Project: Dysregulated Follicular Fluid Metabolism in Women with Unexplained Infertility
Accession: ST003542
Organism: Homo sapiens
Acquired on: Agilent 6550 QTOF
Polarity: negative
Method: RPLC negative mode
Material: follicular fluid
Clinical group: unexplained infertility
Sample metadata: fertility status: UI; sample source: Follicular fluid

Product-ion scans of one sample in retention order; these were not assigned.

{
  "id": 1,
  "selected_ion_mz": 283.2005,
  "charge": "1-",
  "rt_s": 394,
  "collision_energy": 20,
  "mz_array": [116.9893, 121.0585, 132.9841, 136.9807, 137.0025, 164.9829, 178.9894, 213.0490, 215.1762, 216.9827, 223.0025, 234.9888, 241.1300, 241.1559, 242.1352, 243.0039, 244.9780, 262.9738, 266.9799, 267.0660, 267.1715, 283.2007],
  "intensity_array": [8, 24, 7, 7, 7, 7, 11, 8, 24, 10, 7, 7, 7, 12, 7, 8, 11, 7, 25, 7, 7, 100]
}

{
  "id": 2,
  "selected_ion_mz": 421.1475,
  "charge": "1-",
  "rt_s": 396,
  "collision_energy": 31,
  "mz_array": [107.0476, 155.0650, 187.1421, 189.0406, 193.0037, 203.1410, 230.0876, 233.0284, 260.9700, 271.1949, 278.9731, 280.9356, 289.1844, 298.9825, 301.2115, 331.9654, 332.9698, 334.2118, 340.9974, 341.9460, 359.1465, 367.1518],
  "intensity_array": [14, 6, 11, 6, 6, 15, 7, 7, 8, 9, 9, 8, 6, 15, 7, 7, 10, 9, 6, 9, 9, 100]
}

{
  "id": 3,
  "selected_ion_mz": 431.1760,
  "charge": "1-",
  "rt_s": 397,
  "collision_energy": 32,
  "mz_array": [108.0415, 111.0366, 112.9816, 125.0931, 146.0763, 160.8314, 162.8339, 187.0650, 187.0892, 210.9906, 222.9920, 240.9832, 270.0102, 270.9814, 290.9758, 328.9715, 345.9660, 347.1988, 352.9789, 367.1505, 371.1642, 372.1752],
  "intensity_array": [23, 25, 19, 29, 21, 26, 33, 19, 34, 19, 20, 22, 21, 24, 20, 20, 19, 74, 28, 100, 74, 43]
}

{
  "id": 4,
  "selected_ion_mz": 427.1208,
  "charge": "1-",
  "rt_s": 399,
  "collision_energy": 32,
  "mz_array": [367.1248, 367.1526, 368.1542, 369.1677, 370.1235, 370.1706, 371.1173, 371.1384, 371.1669],
  "intensity_array": [4, 20, 5, 100, 4, 22, 4, 3, 3]
}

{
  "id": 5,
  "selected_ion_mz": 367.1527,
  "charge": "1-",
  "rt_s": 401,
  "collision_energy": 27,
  "mz_array": [135.0882, 162.1384, 216.9859, 234.0716, 264.9850, 306.9708, 324.9673, 348.9187, 367.1522],
  "intensity_array": [1, 4, 2, 2, 2, 1, 1, 1, 100]
}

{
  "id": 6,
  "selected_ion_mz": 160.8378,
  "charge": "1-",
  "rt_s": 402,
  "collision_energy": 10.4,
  "mz_array": [116.9011, 119.0087, 160.8367],
  "intensity_array": [10, 16, 100]
}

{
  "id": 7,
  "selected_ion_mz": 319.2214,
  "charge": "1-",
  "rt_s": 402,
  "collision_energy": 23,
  "mz_array": [121.0622, 123.0797, 132.9882, 162.1013, 180.9888, 192.9870, 215.1728, 241.1461, 260.9870, 261.2189, 271.1722, 271.2006, 272.1736, 278.9953, 279.9748, 283.2004, 284.1664, 284.2020, 290.9835, 301.2090, 302.9734, 319.2181],
  "intensity_array": [34, 6, 7, 6, 6, 8, 8, 12, 5, 9, 9, 40, 6, 6, 6, 100, 8, 30, 6, 10, 6, 8]
}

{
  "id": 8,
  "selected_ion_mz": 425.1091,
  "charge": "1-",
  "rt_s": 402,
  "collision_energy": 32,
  "mz_array": [161.0634, 224.9932, 253.0465, 303.9942, 367.1516, 368.0948, 368.1529, 369.1673, 370.1113, 370.1697, 371.1491],
  "intensity_array": [2, 2, 2, 2, 73, 2, 18, 100, 3, 28, 2]
}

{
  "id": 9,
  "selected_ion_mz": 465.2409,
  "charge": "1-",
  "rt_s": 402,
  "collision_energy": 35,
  "mz_array": [112.9865, 113.0204, 115.0686, 117.0142, 132.0041, 135.0363, 154.9870, 157.0135, 175.0238, 186.9923, 192.9722, 204.9989, 237.0858, 253.9917, 271.2016, 284.9892, 318.0000, 318.2047, 334.9601, 367.1564, 369.1623, 465.2428],
  "intensity_array": [11, 100, 11, 14, 20, 11, 11, 15, 10, 13, 10, 12, 10, 12, 14, 15, 11, 11, 10, 18, 20, 73]
}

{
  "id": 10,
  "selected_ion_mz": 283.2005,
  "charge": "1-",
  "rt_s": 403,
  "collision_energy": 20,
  "mz_array": [110.8977, 119.0238, 119.0468, 133.0619, 136.9974, 140.9907, 159.0051, 202.9904, 215.1746, 216.1774, 216.9778, 237.0054, 241.1568, 242.1539, 244.9783, 262.9741, 263.0159, 264.9845, 266.9730, 267.1603, 281.1632, 283.2007],
  "intensity_array": [6, 7, 7, 6, 7, 8, 10, 6, 36, 8, 14, 6, 7, 5, 11, 8, 7, 14, 5, 7, 5, 100]
}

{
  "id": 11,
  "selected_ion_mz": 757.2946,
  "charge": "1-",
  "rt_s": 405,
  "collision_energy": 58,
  "mz_array": [367.1502, 368.1524, 369.1662, 370.1707, 371.1635],
  "intensity_array": [86, 15, 100, 9, 3]
}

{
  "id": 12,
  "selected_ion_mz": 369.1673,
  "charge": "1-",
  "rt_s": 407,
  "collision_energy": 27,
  "mz_array": [217.9771, 263.0145, 293.0706, 369.1671],
  "intensity_array": [1, 1, 1, 100]
}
